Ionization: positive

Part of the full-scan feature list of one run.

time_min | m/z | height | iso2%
16.15 | 709.461 | 3.3e1 | -
16.15 | 443.341 | 2.3e1 | -
16.15 | 509.484 | 1.8e1 | -
16.16 | 534.503 | 3.2e1 | -
16.16 | 609.615 | 3.2e1 | -
16.16 | 617.595 | 2.6e1 | -
16.16 | 494.466 | 2.5e1 | -
16.16 | 649.424 | 2.5e1 | -
16.16 | 113.964 | 2.4e1 | -
16.16 | 583.617 | 1.9e1 | -
16.17 | 590.569 | 5.0e1 | -
16.17 | 602.430 | 2.8e1 | -
16.17 | 600.574 | 2.4e1 | -
16.17 | 628.591 | 2.1e1 | -
16.17 | 556.599 | 2.0e1 | -
16.18 | 636.643 | 4.4e1 | -
16.18 | 563.543 | 2.5e1 | -
16.18 | 103.962 | 2.5e1 | -
16.18 | 647.624 | 2.4e1 | -
16.18 | 518.477 | 2.0e1 | -
16.18 | 525.523 | 1.9e1 | -
16.19 | 578.574 | 6.8e1 | -
16.19 | 606.597 | 5.8e1 | -
16.19 | 648.652 | 4.6e1 | -
16.19 | 616.582 | 3.6e1 | -
16.19 | 146.988 | 3.5e1 | -
16.19 | 624.644 | 3.4e1 | -
16.19 | 510.517 | 3.1e1 | -
16.19 | 605.587 | 2.9e1 | -
16.19 | 254.252 | 2.4e1 | -
16.19 | 760.606 | 2.4e1 | -
16.19 | 240.238 | 2.4e1 | -
16.19 | 575.537 | 2.3e1 | -
16.19 | 102.130 | 2.0e1 | -
16.19 | 566.565 | 6.8e1 | -
16.19 | 290.214 | 5.8e1 | -
16.19 | 617.434 | 5.5e1 | -
16.19 | 268.231 | 4.8e1 | -
16.19 | 540.553 | 4.3e1 | -
16.19 | 672.648 | 3.5e1 | -
16.19 | 435.299 | 3.4e1 | -
16.19 | 182.194 | 3.2e1 | -
16.19 | 615.412 | 3.0e1 | -
16.19 | 619.595 | 2.8e1 | -
16.19 | 553.554 | 2.3e1 | -
16.19 | 611.641 | 2.2e1 | -
16.19 | 521.489 | 1.8e1 | -
16.19 | 477.417 | 1.6e1 | -
16.20 | 580.585 | 6.7e1 | -
16.20 | 660.652 | 3.1e1 | -
16.20 | 539.544 | 2.8e1 | -
16.20 | 551.543 | 2.8e1 | -
16.20 | 597.624 | 2.6e1 | -
16.20 | 496.494 | 2.4e1 | -
16.20 | 241.894 | 2.1e1 | -
16.20 | 654.619 | 2.1e1 | -
16.20 | 927.249 | 2.0e1 | -
16.20 | 136.028 | 1.7e1 | -
16.21 | 604.584 | 5.1e1 | -
16.21 | 536.528 | 5.1e1 | -
16.21 | 634.637 | 3.8e1 | -
16.21 | 595.610 | 3.1e1 | -
16.21 | 676.675 | 3.0e1 | -
16.21 | 637.654 | 3.0e1 | -
16.21 | 570.599 | 2.5e1 | -
16.21 | 601.545 | 2.5e1 | -
16.21 | 532.474 | 1.8e1 | -
16.21 | 113.968 | 1.7e1 | -
16.22 | 562.536 | 4.8e1 | -
16.22 | 560.520 | 3.3e1 | -
16.22 | 589.553 | 2.7e1 | -
16.22 | 678.696 | 2.6e1 | -
16.22 | 535.499 | 2.5e1 | -
16.22 | 665.679 | 2.1e1 | -
16.22 | 763.510 | 1.7e1 | -
16.23 | 564.552 | 6.5e1 | -
16.23 | 182.973 | 5.1e1 | -
16.23 | 548.524 | 3.4e1 | -
16.23 | 648.643 | 3.3e1 | -
16.23 | 652.673 | 3.2e1 | -
16.23 | 756.562 | 2.8e1 | -
16.23 | 633.618 | 2.3e1 | -
16.23 | 583.423 | 2.2e1 | -
16.23 | 484.488 | 1.9e1 | -
16.23 | 562.363 | 1.9e1 | -
16.24 | 536.522 | 3.8e1 | -
16.24 | 385.299 | 3.3e1 | -
16.24 | 649.647 | 2.6e1 | -
16.24 | 537.520 | 2.6e1 | -
16.24 | 586.534 | 2.4e1 | -
16.24 | 783.587 | 1.6e1 | -
16.24 | 622.641 | 4.4e1 | -
16.24 | 559.503 | 2.3e1 | -
16.25 | 650.666 | 4.5e1 | -
16.25 | 588.560 | 3.9e1 | -
16.25 | 602.569 | 3.8e1 | -
16.25 | 498.504 | 2.8e1 | -
16.25 | 702.699 | 2.1e1 | -
16.25 | 528.552 | 2.0e1 | -
16.25 | 598.540 | 2.0e1 | -
